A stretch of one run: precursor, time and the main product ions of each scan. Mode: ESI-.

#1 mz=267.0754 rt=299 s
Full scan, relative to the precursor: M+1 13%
114.0573 ... 1.00; 116.0725 ... 0.05

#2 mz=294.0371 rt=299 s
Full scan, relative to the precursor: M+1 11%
59.0160 ... 0.08; 114.0573 ... 1.00

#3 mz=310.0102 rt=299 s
59.0160 ... 0.07; 114.0558 ... 1.00

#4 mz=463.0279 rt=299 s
114.0543 ... 1.00; 115.0575 ... 0.02; 196.0559 ... 0.08; 212.0277 ... 0.05; 267.0760 ... 0.10

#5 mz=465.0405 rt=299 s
59.0117 ... 0.02; 114.0573 ... 1.00; 116.0710 ... 0.74; 130.0890 ... 0.04; 156.9915 ... 0.04;
202.0507 ... 0.04; 212.0420 ... 0.05; 214.0478 ... 0.04; 267.0691 ... 0.05; 269.0845 ... 0.07

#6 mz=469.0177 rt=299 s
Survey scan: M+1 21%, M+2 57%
59.0117 ... 0.04; 114.0588 ... 0.18; 115.0575 ... 0.04; 116.0710 ... 0.35; 116.9735 ... 0.04;
141.0049 ... 0.04; 141.0166 ... 0.04; 148.0469 ... 0.04; 218.0214 ... 1.00; 269.0914 ... 0.11

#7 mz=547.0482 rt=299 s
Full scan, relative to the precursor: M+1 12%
114.0588 ... 0.49; 116.0695 ... 0.37; 141.0183 ... 0.12; 196.0579 ... 1.00; 198.0718 ... 0.95;
212.0318 ... 0.15; 214.0457 ... 0.09; 218.0214 ... 0.22; 251.1010 ... 0.36; 253.1112 ... 0.58

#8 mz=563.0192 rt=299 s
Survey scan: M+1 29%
114.0543 ... 1.00; 116.0725 ... 0.18; 156.9950 ... 0.07; 196.0598 ... 0.21; 198.0777 ... 0.07;
212.0338 ... 0.33; 214.0437 ... 0.26; 253.1223 ... 0.20; 267.0760 ... 0.20; 269.0937 ... 0.35

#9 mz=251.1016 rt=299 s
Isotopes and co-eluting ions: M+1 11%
114.0588 ... 1.00

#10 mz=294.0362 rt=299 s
59.0149 ... 0.11; 114.0558 ... 1.00

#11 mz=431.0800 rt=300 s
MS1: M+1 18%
59.0138 ... 0.04; 114.0573 ... 1.00; 141.0200 ... 0.03; 180.0640 ... 0.08; 196.0579 ... 0.33;
202.0467 ... 0.02; 218.0234 ... 0.10; 251.1010 ... 0.36

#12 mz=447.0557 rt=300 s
59.0171 ... 0.02; 114.0558 ... 1.00; 130.0842 ... 0.02; 141.0150 ... 0.03; 180.0640 ... 0.02;
196.0579 ... 0.38; 202.0547 ... 0.02; 212.0318 ... 0.02; 251.0965 ... 0.47; 267.0737 ... 0.02

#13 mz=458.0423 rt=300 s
59.0117 ... 0.09; 114.0543 ... 0.41; 141.0183 ... 0.27; 180.0716 ... 0.03; 196.0579 ... 1.00;
197.0566 ... 0.03; 202.0467 ... 0.11; 218.0234 ... 0.05; 251.1032 ... 0.02

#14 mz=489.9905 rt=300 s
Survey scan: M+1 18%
59.0128 ... 0.05; 114.0588 ... 0.46; 116.0741 ... 0.02; 141.0183 ... 0.31; 156.9915 ... 0.04;
196.0598 ... 1.00; 212.0338 ... 0.04; 253.1201 ... 0.04; 255.1271 ... 0.02

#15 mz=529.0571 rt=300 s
59.0117 ... 0.02; 114.0573 ... 0.35; 141.0183 ... 0.17; 180.0659 ... 0.02; 196.0598 ... 1.00;
212.0297 ... 0.04; 218.0234 ... 0.08; 251.0965 ... 0.57; 253.1156 ... 0.02; 333.0959 ... 0.08

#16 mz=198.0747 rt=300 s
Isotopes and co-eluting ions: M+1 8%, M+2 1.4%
59.0181 ... 0.05; 114.0543 ... 0.20; 116.0755 ... 1.00

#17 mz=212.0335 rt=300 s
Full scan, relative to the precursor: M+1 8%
59.0138 ... 0.05; 114.0558 ... 1.00; 116.0740 ... 0.06

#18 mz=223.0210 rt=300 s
59.0138 ... 1.00; 114.0558 ... 0.02

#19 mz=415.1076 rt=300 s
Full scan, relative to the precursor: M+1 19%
59.0160 ... 0.02; 114.0558 ... 1.00; 141.0166 ... 0.09; 180.0678 ... 0.02; 196.0598 ... 0.21;
202.0526 ... 0.02; 251.1009 ... 0.27

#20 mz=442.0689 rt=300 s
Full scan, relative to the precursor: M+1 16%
59.0138 ... 0.08; 114.0573 ... 0.46; 141.0166 ... 0.42; 196.0598 ... 1.00; 202.0486 ... 0.04;
251.1031 ... 0.02

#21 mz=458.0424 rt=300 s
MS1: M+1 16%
59.0138 ... 0.08; 114.0543 ... 0.45; 141.0182 ... 0.32; 196.0598 ... 1.00; 197.0625 ... 0.02

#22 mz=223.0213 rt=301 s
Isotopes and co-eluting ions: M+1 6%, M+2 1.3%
59.0160 ... 1.00

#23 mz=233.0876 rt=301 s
59.0127 ... 1.00; 141.0149 ... 0.03; 147.0654 ... 0.26

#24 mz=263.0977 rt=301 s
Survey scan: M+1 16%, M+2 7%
147.0688 ... 1.00

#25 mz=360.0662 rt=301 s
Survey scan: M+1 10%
59.0127 ... 0.10; 114.0573 ... 1.00; 141.0182 ... 0.06; 147.0705 ... 0.05; 196.0578 ... 0.17

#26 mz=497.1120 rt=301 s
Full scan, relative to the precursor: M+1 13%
114.0573 ... 0.41; 141.0166 ... 0.15; 196.0598 ... 1.00; 251.1009 ... 0.47; 278.0598 ... 0.02

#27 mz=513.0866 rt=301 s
59.0138 ... 0.03; 114.0543 ... 0.62; 141.0149 ... 0.19; 196.0598 ... 1.00; 251.1009 ... 0.78;
252.1039 ... 0.04; 278.0621 ... 0.02

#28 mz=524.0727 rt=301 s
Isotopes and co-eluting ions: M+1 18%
59.0160 ... 0.03; 114.0558 ... 0.14; 141.0182 ... 0.34; 196.0598 ... 1.00; 223.0187 ... 0.04;
251.1076 ... 0.02; 278.0621 ... 0.07

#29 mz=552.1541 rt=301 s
114.0558 ... 0.38; 141.0149 ... 0.38; 142.0229 ... 0.11; 196.0598 ... 0.94; 223.0187 ... 0.06;
224.0271 ... 0.03; 251.1009 ... 1.00; 278.0621 ... 0.04; 306.0266 ... 0.04; 333.1061 ... 0.04

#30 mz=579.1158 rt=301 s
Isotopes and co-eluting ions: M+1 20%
114.0558 ... 0.13; 141.0166 ... 0.19; 196.0618 ... 1.00; 223.0166 ... 0.03; 251.1031 ... 0.60;
252.1039 ... 0.02; 278.0621 ... 0.09; 333.1061 ... 0.08; 360.0632 ... 0.03; 415.1000 ... 0.04

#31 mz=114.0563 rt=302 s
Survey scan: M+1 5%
42.0390 ... 0.50; 45.0002 ... 0.75; 68.0555 ... 1.00; 86.0265 ... 0.50

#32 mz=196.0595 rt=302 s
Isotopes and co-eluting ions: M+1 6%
59.0138 ... 0.04; 114.0558 ... 1.00

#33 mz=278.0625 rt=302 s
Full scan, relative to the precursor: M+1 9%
59.0127 ... 0.07; 114.0558 ... 1.00

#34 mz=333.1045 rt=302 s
114.0558 ... 1.00; 196.0597 ... 0.04; 251.0964 ... 0.06

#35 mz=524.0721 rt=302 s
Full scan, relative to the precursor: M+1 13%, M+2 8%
59.0127 ... 0.04; 114.0558 ... 0.17; 141.0165 ... 0.42; 196.0597 ... 1.00; 223.0207 ... 0.04;
278.0644 ... 0.07

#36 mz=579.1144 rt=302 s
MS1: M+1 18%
114.0558 ... 0.17; 141.0165 ... 0.46; 196.0597 ... 1.00; 223.0186 ... 0.08; 251.0986 ... 0.47;
278.0597 ... 0.13; 305.0244 ... 0.05; 333.0957 ... 0.07; 360.0657 ... 0.04; 415.1027 ... 0.03

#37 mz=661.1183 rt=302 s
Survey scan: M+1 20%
114.0558 ... 0.08; 141.0182 ... 0.22; 196.0578 ... 1.00; 223.0207 ... 0.11; 251.0986 ... 0.24;
278.0620 ... 0.27; 305.0195 ... 0.06; 333.1060 ... 0.17; 360.0631 ... 0.26; 415.1113 ... 0.18

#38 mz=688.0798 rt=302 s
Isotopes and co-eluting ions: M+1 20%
114.0573 ... 0.03; 141.0165 ... 0.59; 196.0597 ... 0.87; 223.0207 ... 0.27; 251.1031 ... 0.04;
278.0644 ... 0.43; 305.0244 ... 0.42; 360.0657 ... 1.00; 387.0233 ... 0.11; 442.0683 ... 0.38

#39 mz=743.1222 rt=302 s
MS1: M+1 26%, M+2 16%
141.0165 ... 0.38; 196.0578 ... 1.00; 223.0186 ... 0.21; 251.1053 ... 0.18; 278.0644 ... 0.39;
305.0195 ... 0.24; 360.0684 ... 0.89; 415.1113 ... 0.52; 442.0683 ... 0.38; 497.1028 ... 0.47

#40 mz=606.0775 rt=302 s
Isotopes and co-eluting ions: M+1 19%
114.0573 ... 0.04; 141.0165 ... 0.67; 196.0597 ... 1.00; 223.0186 ... 0.17; 278.0620 ... 0.25;
305.0269 ... 0.12; 360.0631 ... 0.21; 442.0683 ... 0.04

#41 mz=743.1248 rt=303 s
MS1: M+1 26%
141.0165 ... 0.55; 196.0578 ... 1.00; 223.0228 ... 0.33; 278.0573 ... 0.39; 305.0244 ... 0.79;
360.0684 ... 0.82; 387.0261 ... 0.43; 415.1085 ... 0.66; 442.0683 ... 0.41; 497.1091 ... 0.52

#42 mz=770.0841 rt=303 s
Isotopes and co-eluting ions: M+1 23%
141.0165 ... 0.29; 196.0597 ... 0.35; 223.0186 ... 0.26; 278.0620 ... 0.36; 305.0195 ... 0.68;
360.0631 ... 0.93; 387.0233 ... 0.47; 442.0683 ... 1.00; 469.0239 ... 0.09; 524.0695 ... 0.40

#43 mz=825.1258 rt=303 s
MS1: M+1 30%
196.0597 ... 0.60; 278.0597 ... 0.39; 305.0220 ... 0.32; 360.0604 ... 0.81; 387.0205 ... 0.37;
415.1085 ... 0.32; 442.0683 ... 1.00; 497.1060 ... 0.60; 524.0695 ... 0.43; 579.1146 ... 0.32

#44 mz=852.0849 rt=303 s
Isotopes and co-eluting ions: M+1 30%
141.0182 ... 0.16; 196.0578 ... 0.17; 223.0186 ... 0.13; 305.0195 ... 0.45; 360.0604 ... 0.56;
387.0233 ... 0.56; 442.0654 ... 1.00; 469.0269 ... 0.29; 524.0728 ... 0.97; 606.0667 ... 0.39

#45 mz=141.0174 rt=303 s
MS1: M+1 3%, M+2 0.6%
59.0181 ... 1.00

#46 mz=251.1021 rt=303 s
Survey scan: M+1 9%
59.0159 ... 0.51; 114.0557 ... 1.00

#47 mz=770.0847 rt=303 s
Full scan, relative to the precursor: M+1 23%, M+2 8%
141.0181 ... 0.26; 196.0596 ... 0.30; 223.0206 ... 0.25; 278.0666 ... 0.30; 305.0243 ... 0.64;
360.0656 ... 0.92; 387.0259 ... 0.52; 442.0652 ... 1.00; 469.0267 ... 0.07; 524.0724 ... 0.35

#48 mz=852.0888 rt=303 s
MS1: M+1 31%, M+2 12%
141.0198 ... 0.25; 196.0576 ... 0.17; 223.0185 ... 0.20; 305.0243 ... 0.95; 360.0629 ... 0.75;
387.0259 ... 0.89; 442.0652 ... 0.90; 469.0267 ... 0.50; 524.0757 ... 1.00; 606.0733 ... 0.53

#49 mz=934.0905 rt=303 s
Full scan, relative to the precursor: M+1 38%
305.0218 ... 0.34; 360.0629 ... 0.18; 387.0259 ... 0.72; 442.0710 ... 0.68; 469.0297 ... 0.43;
524.0724 ... 0.61; 551.0322 ... 0.48; 606.0733 ... 1.00; 688.0737 ... 0.45; 770.0764 ... 0.18

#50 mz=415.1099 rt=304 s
114.0587 ... 1.00; 141.0198 ... 0.03; 196.0636 ... 0.26; 251.1030 ... 0.29

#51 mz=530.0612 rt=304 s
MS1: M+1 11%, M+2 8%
59.0138 ... 0.04; 141.0165 ... 1.00; 202.0524 ... 0.06; 223.0227 ... 0.08; 284.0499 ... 0.15;
366.0548 ... 0.02

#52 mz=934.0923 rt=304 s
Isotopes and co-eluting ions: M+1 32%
305.0218 ... 0.37; 387.0259 ... 0.97; 442.0652 ... 0.77; 469.0267 ... 0.51; 524.0660 ... 0.82;
551.0289 ... 0.53; 606.0803 ... 1.00; 633.0304 ... 0.20; 688.0774 ... 0.58; 770.0842 ... 0.22

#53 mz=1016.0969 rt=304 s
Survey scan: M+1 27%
305.0218 ... 0.19; 387.0259 ... 0.30; 469.0267 ... 0.55; 524.0724 ... 0.51; 551.0322 ... 0.37;
606.0768 ... 0.57; 633.0410 ... 0.46; 688.0737 ... 1.00; 770.0764 ... 0.50; 852.0861 ... 0.35

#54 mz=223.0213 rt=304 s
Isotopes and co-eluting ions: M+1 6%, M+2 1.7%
59.0180 ... 1.00

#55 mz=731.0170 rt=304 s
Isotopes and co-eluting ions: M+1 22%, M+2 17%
141.0164 ... 0.57; 223.0225 ... 0.40; 305.0240 ... 1.00; 387.0311 ... 0.45; 469.0354 ... 0.07

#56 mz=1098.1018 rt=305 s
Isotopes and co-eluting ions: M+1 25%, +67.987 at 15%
387.0172 ... 0.21; 469.0232 ... 0.20; 551.0416 ... 0.39; 606.0728 ... 0.31; 633.0440 ... 0.28;
688.0732 ... 0.33; 715.0436 ... 0.59; 770.0836 ... 1.00; 852.0731 ... 0.30; 934.0735 ... 0.34

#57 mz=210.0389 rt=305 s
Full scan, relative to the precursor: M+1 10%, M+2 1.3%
128.0375 ... 1.00

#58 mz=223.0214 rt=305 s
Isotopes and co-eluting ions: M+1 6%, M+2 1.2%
59.0159 ... 1.00

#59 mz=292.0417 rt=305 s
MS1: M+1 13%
59.0137 ... 0.34; 128.0343 ... 1.00

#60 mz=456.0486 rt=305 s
128.0343 ... 1.00; 141.0147 ... 0.03; 210.0391 ... 0.77; 210.9994 ... 0.04; 232.0235 ... 0.13;
314.0247 ... 0.03

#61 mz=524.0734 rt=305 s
59.0137 ... 0.04; 114.0571 ... 0.19; 128.0343 ... 0.06; 141.0164 ... 0.44; 196.0595 ... 1.00;
210.0391 ... 0.09; 223.0225 ... 0.03; 278.0640 ... 0.06; 360.0599 ... 0.02

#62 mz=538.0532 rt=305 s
128.0343 ... 0.32; 141.0147 ... 0.08; 196.0595 ... 0.16; 210.0371 ... 1.00; 211.0443 ... 0.02;
232.0192 ... 0.16; 292.0409 ... 0.04; 314.0222 ... 0.21

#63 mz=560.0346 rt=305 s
128.0359 ... 0.31; 141.0164 ... 0.02; 150.0193 ... 0.05; 210.0371 ... 0.60; 211.0034 ... 0.02;
232.0192 ... 0.71; 292.0457 ... 0.04; 314.0197 ... 1.00; 315.0289 ... 0.03; 396.0197 ... 0.06

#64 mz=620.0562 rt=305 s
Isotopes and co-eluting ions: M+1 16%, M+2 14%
128.0343 ... 0.10; 141.0180 ... 0.04; 210.0391 ... 1.00; 232.0192 ... 0.08; 292.0433 ... 0.18;
314.0222 ... 0.52; 374.0445 ... 0.09; 396.0254 ... 0.18; 478.0310 ... 0.05

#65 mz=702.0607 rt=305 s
128.0375 ... 0.11; 210.0371 ... 1.00; 232.0192 ... 0.08; 292.0409 ... 0.34; 314.0222 ... 0.93;
374.0445 ... 0.39; 396.0254 ... 0.77; 456.0442 ... 0.17; 478.0341 ... 0.59; 560.0466 ... 0.14

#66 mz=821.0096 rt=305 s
210.0391 ... 0.27; 314.0222 ... 0.16; 328.9818 ... 0.16; 374.0417 ... 0.11; 396.0309 ... 0.16;
410.9843 ... 1.00; 478.0249 ... 0.12; 492.9848 ... 0.56; 574.9924 ... 0.86; 656.9958 ... 0.44

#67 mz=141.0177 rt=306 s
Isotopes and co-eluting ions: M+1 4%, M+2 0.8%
59.0181 ... 1.00

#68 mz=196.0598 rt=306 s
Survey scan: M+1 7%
59.0148 ... 0.36; 114.0557 ... 1.00

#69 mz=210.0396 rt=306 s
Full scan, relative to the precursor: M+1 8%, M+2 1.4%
114.0542 ... 0.02; 128.0360 ... 1.00

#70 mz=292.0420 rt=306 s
128.0344 ... 1.00

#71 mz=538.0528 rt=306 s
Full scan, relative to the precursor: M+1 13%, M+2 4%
128.0344 ... 0.36; 141.0164 ... 0.03; 210.0372 ... 1.00; 232.0215 ... 0.12; 292.0434 ... 0.04;
314.0248 ... 0.17

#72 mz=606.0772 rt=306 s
59.0138 ... 0.03; 114.0527 ... 0.03; 141.0164 ... 1.00; 196.0596 ... 0.38; 223.0205 ... 0.31;
278.0618 ... 0.12; 305.0217 ... 0.19; 360.0628 ... 0.09

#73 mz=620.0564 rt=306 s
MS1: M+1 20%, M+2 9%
128.0360 ... 0.10; 141.0198 ... 0.05; 196.0615 ... 0.04; 210.0392 ... 1.00; 232.0194 ... 0.07;
292.0410 ... 0.20; 314.0248 ... 0.52; 374.0419 ... 0.09; 396.0255 ... 0.19; 478.0312 ... 0.04

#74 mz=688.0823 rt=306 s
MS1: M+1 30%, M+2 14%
141.0164 ... 0.70; 196.0576 ... 1.00; 210.0372 ... 0.58; 223.0184 ... 0.27; 278.0594 ... 0.47;
292.0458 ... 0.18; 305.0242 ... 0.59; 314.0223 ... 0.23; 360.0628 ... 0.96; 442.0679 ... 0.42

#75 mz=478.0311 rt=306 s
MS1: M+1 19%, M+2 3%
150.0228 ... 0.14; 232.0258 ... 1.00; 233.0285 ... 0.04; 314.0248 ... 0.22

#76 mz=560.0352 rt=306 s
59.0116 ... 0.04; 141.0164 ... 1.00; 150.0142 ... 0.02; 223.0184 ... 0.29; 232.0236 ... 0.34;
305.0266 ... 0.18; 314.0273 ... 0.48; 396.0228 ... 0.03

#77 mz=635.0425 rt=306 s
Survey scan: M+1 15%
141.0181 ... 1.00; 142.0210 ... 0.23; 143.0242 ... 0.24; 223.0205 ... 0.43; 225.0269 ... 0.20;
305.0217 ... 0.41; 306.0287 ... 0.21; 307.0275 ... 0.48; 314.0248 ... 0.12; 389.0325 ... 0.16

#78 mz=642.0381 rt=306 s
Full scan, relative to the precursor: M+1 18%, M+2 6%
141.0181 ... 0.09; 223.0184 ... 0.04; 232.0215 ... 0.24; 305.0242 ... 0.05; 307.0300 ... 0.04;
314.0223 ... 1.00; 315.0291 ... 0.02; 396.0284 ... 0.25; 478.0343 ... 0.07

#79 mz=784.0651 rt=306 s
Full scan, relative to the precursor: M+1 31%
210.0392 ... 0.19; 292.0434 ... 0.16; 314.0223 ... 0.28; 374.0446 ... 0.32; 396.0284 ... 0.59;
456.0474 ... 0.25; 478.0282 ... 1.00; 538.0541 ... 0.06; 560.0335 ... 0.76; 642.0311 ... 0.17

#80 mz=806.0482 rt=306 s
210.0351 ... 0.12; 292.0458 ... 0.08; 314.0248 ... 0.32; 374.0528 ... 0.10; 396.0228 ... 0.48;
456.0474 ... 0.06; 478.0282 ... 1.00; 479.0333 ... 0.03; 560.0335 ... 0.55; 642.0311 ... 0.20

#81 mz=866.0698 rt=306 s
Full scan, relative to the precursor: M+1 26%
210.0372 ... 0.09; 314.0223 ... 0.15; 374.0392 ... 0.15; 396.0284 ... 0.21; 456.0504 ... 0.12;
478.0312 ... 1.00; 538.0508 ... 0.14; 560.0302 ... 0.98; 642.0347 ... 0.95; 724.0371 ... 0.25

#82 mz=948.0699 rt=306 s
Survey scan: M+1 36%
314.0223 ... 0.08; 396.0228 ... 0.15; 456.0504 ... 0.11; 478.0282 ... 0.28; 538.0476 ... 0.07;
560.0369 ... 0.98; 620.0520 ... 0.07; 642.0311 ... 0.76; 724.0371 ... 1.00; 806.0482 ... 0.23

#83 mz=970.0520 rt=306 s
314.0248 ... 0.06; 396.0255 ... 0.10; 456.0444 ... 0.06; 478.0343 ... 0.33; 560.0269 ... 0.65;
642.0275 ... 1.00; 643.0319 ... 0.07; 724.0522 ... 0.71; 725.0319 ... 0.06; 806.0442 ... 0.37

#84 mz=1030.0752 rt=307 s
456.0474 ... 0.04; 478.0282 ... 0.09; 560.0302 ... 0.18; 642.0311 ... 0.60; 702.0579 ... 0.05;
724.0371 ... 0.47; 806.0362 ... 1.00; 807.0498 ... 0.05; 888.0392 ... 0.25; 970.0405 ... 0.12

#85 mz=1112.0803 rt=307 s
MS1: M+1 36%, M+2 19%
560.0369 ... 0.10; 642.0240 ... 0.15; 724.0371 ... 0.49; 725.0470 ... 0.04; 784.0516 ... 0.05;
806.0442 ... 0.38; 888.0434 ... 1.00; 889.0319 ... 0.07; 970.0405 ... 0.22; 1052.0406 ... 0.22

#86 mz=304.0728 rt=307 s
59.0138 ... 1.00; 141.0181 ... 0.19

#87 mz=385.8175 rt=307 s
59.0138 ... 0.84; 141.0181 ... 1.00

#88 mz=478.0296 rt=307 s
141.0181 ... 0.07; 150.0159 ... 0.18; 232.0215 ... 1.00; 314.0274 ... 0.14

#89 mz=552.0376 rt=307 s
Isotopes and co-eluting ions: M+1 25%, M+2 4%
59.0138 ... 0.04; 141.0181 ... 1.00; 142.0211 ... 0.34; 223.0206 ... 0.19; 224.0226 ... 0.12;
305.0218 ... 0.07; 306.0263 ... 0.10

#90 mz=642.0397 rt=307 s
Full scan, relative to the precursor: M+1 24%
141.0164 ... 0.42; 142.0211 ... 0.11; 223.0206 ... 0.07; 224.0226 ... 0.05; 232.0237 ... 0.22;
305.0242 ... 0.04; 306.0214 ... 0.04; 314.0224 ... 1.00; 396.0284 ... 0.30; 478.0313 ... 0.07

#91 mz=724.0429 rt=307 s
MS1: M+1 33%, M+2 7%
141.0181 ... 0.46; 223.0206 ... 0.53; 232.0215 ... 0.03; 305.0242 ... 1.00; 314.0224 ... 0.15;
387.0258 ... 0.62; 396.0256 ... 0.14; 469.0296 ... 0.13; 478.0283 ... 0.10; 551.0386 ... 0.03

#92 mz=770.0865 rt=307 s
141.0198 ... 0.23; 196.0576 ... 0.35; 223.0227 ... 0.41; 278.0595 ... 0.35; 305.0193 ... 1.00;
314.0199 ... 0.16; 360.0655 ... 0.96; 387.0258 ... 0.60; 442.0592 ... 0.85; 524.0660 ... 0.35

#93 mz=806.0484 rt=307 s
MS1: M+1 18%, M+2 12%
196.0537 ... 0.05; 305.0267 ... 0.08; 314.0274 ... 0.28; 360.0655 ... 0.12; 387.0341 ... 0.10;
396.0228 ... 0.36; 442.0710 ... 0.13; 478.0252 ... 1.00; 560.0336 ... 0.63; 642.0348 ... 0.26

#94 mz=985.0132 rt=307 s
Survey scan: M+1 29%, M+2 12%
396.0312 ... 0.03; 410.9902 ... 0.08; 492.9883 ... 0.10; 560.0303 ... 0.05; 574.9861 ... 0.26;
656.9926 ... 0.66; 738.9916 ... 1.00; 740.0004 ... 0.05; 821.0012 ... 0.67; 903.0045 ... 0.22

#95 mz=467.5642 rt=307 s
59.0159 ... 0.50; 141.0198 ... 1.00; 240.8952 ... 0.50; 241.0697 ... 0.50; 241.2748 ... 0.50;
243.2431 ... 0.25; 243.2782 ... 0.25; 244.1205 ... 0.25; 245.0259 ... 0.50; 245.3075 ... 0.50

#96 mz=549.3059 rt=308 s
141.0181 ... 1.00; 220.9877 ... 0.50; 223.0185 ... 0.50

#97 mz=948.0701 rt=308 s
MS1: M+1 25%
305.0218 ... 0.43; 387.0230 ... 1.00; 469.0266 ... 0.64; 478.0252 ... 0.13; 551.0255 ... 0.50;
560.0237 ... 0.69; 633.0303 ... 0.18; 642.0348 ... 0.66; 724.0411 ... 0.67; 806.0563 ... 0.19

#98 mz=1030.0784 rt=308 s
305.0193 ... 0.37; 387.0286 ... 0.53; 469.0296 ... 1.00; 551.0386 ... 0.58; 633.0374 ... 0.54;
642.0312 ... 0.67; 715.0291 ... 0.26; 724.0411 ... 0.40; 806.0444 ... 0.92; 888.0519 ... 0.27

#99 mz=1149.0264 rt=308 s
575.0029 ... 0.04; 656.9926 ... 0.11; 739.0031 ... 0.30; 820.9972 ... 0.61; 903.0087 ... 0.88;
904.0097 ... 0.06; 985.0082 ... 1.00; 986.0140 ... 0.10; 1067.0107 ... 0.26; 1149.0265 ... 0.06

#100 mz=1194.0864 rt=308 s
469.0266 ... 0.04; 642.0348 ... 0.04; 724.0449 ... 0.11; 806.0523 ... 0.31; 820.9851 ... 0.05;
888.0352 ... 0.22; 970.0407 ... 1.00; 984.9995 ... 0.07; 1052.0591 ... 0.28; 1134.0435 ... 0.36

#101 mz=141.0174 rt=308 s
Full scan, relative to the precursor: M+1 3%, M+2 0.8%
59.0181 ... 1.00

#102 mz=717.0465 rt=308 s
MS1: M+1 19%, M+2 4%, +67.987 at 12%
141.0181 ... 0.68; 223.0205 ... 0.51; 224.0247 ... 0.20; 225.0248 ... 0.25; 305.0242 ... 1.00;
306.0214 ... 0.37; 307.0275 ... 0.81; 387.0230 ... 0.53; 388.0271 ... 0.28; 389.0325 ... 0.65

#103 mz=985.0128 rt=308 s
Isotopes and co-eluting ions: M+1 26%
305.0266 ... 0.24; 387.0285 ... 0.35; 469.0296 ... 0.60; 551.0287 ... 0.43; 574.9894 ... 0.30;
633.0338 ... 0.57; 656.9962 ... 0.54; 715.0440 ... 0.21; 738.9954 ... 1.00; 820.9971 ... 0.54

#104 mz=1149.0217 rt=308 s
469.0235 ... 0.31; 551.0320 ... 0.24; 633.0267 ... 0.51; 715.0327 ... 0.47; 738.9916 ... 0.25;
797.0497 ... 0.63; 821.0051 ... 0.85; 903.0002 ... 1.00; 985.0082 ... 1.00; 1067.0151 ... 0.29

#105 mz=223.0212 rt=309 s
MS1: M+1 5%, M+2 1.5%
59.0192 ... 1.00

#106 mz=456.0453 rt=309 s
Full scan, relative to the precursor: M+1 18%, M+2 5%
127.9915 ... 0.03; 128.0360 ... 1.00; 129.0412 ... 0.02; 141.0148 ... 0.08; 146.0429 ... 0.14;
150.0176 ... 0.03; 210.0372 ... 0.83; 232.0194 ... 0.17; 314.0273 ... 0.05

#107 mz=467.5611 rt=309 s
59.0138 ... 0.06; 127.9819 ... 0.03; 127.9978 ... 0.03; 128.0360 ... 0.65; 129.0348 ... 0.03;
141.0164 ... 0.12; 150.0159 ... 0.09; 210.0392 ... 1.00; 232.0194 ... 0.15; 292.0410 ... 0.03

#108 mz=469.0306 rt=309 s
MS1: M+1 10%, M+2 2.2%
59.0138 ... 0.30; 141.0248 ... 1.00; 223.0184 ... 0.10

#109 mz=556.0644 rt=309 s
59.0127 ... 0.08; 141.0164 ... 1.00; 146.0463 ... 0.11; 223.0205 ... 0.10; 228.0470 ... 0.17

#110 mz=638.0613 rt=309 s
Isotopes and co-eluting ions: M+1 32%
141.0181 ... 0.36; 146.0480 ... 0.39; 223.0184 ... 0.09; 228.0512 ... 1.00; 229.0539 ... 0.03;
305.0217 ... 0.05; 310.0535 ... 0.24; 332.0295 ... 0.25; 392.0453 ... 0.09; 414.0296 ... 0.16

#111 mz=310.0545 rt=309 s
72.0479 ... 0.04; 74.0244 ... 0.37; 84.0505 ... 0.04; 98.0277 ... 0.02; 104.0396 ... 0.13;
116.0407 ... 0.35; 146.0515 ... 1.00

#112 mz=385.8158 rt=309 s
59.0138 ... 0.87; 116.0377 ... 0.02; 141.0199 ... 1.00; 146.0431 ... 0.11

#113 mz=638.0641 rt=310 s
116.0422 ... 0.03; 141.0199 ... 0.22; 146.0482 ... 0.48; 223.0208 ... 0.07; 228.0515 ... 1.00;
305.0245 ... 0.04; 310.0489 ... 0.17; 332.0350 ... 0.25; 392.0569 ... 0.06; 414.0329 ... 0.08

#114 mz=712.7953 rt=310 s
141.0149 ... 0.11; 146.0482 ... 0.26; 223.0187 ... 0.11; 228.0472 ... 1.00; 310.0390 ... 0.16;
310.0712 ... 0.11; 332.0273 ... 0.16; 332.0555 ... 0.11; 392.0458 ... 0.16; 414.0215 ... 0.11

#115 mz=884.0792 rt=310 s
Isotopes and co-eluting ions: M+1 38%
141.0166 ... 0.08; 223.0208 ... 0.16; 305.0221 ... 0.45; 387.0234 ... 1.00; 392.0486 ... 0.05;
469.0301 ... 0.52; 474.0555 ... 0.07; 551.0327 ... 0.41; 556.0643 ... 0.05; 633.0451 ... 0.12

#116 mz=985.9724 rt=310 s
387.0290 ... 0.23; 575.0068 ... 0.25; 575.9979 ... 0.38; 657.0077 ... 0.43; 658.0021 ... 0.73;
739.0038 ... 0.60; 739.9974 ... 1.00; 821.0181 ... 0.23; 822.0008 ... 0.66; 904.0148 ... 0.27

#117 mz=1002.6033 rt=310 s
305.0221 ... 0.54; 387.0262 ... 1.00; 469.0240 ... 0.72; 551.0227 ... 0.66; 633.0380 ... 0.73;
634.0389 ... 0.33; 715.0373 ... 0.88; 716.0446 ... 0.37; 797.0387 ... 0.63; 879.0562 ... 0.37

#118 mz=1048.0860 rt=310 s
305.0221 ... 0.39; 387.0207 ... 0.53; 469.0271 ... 1.00; 551.0327 ... 0.50; 556.0543 ... 0.33;
633.0239 ... 0.53; 660.0402 ... 0.90; 720.0697 ... 0.53; 742.0667 ... 0.52; 824.0486 ... 0.97

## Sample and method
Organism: Homo sapiens
MS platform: ABI Sciex 6600 TripleTOF
Strain: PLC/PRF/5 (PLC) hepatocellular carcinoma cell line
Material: Cultured cells
Genotype: wild type
Run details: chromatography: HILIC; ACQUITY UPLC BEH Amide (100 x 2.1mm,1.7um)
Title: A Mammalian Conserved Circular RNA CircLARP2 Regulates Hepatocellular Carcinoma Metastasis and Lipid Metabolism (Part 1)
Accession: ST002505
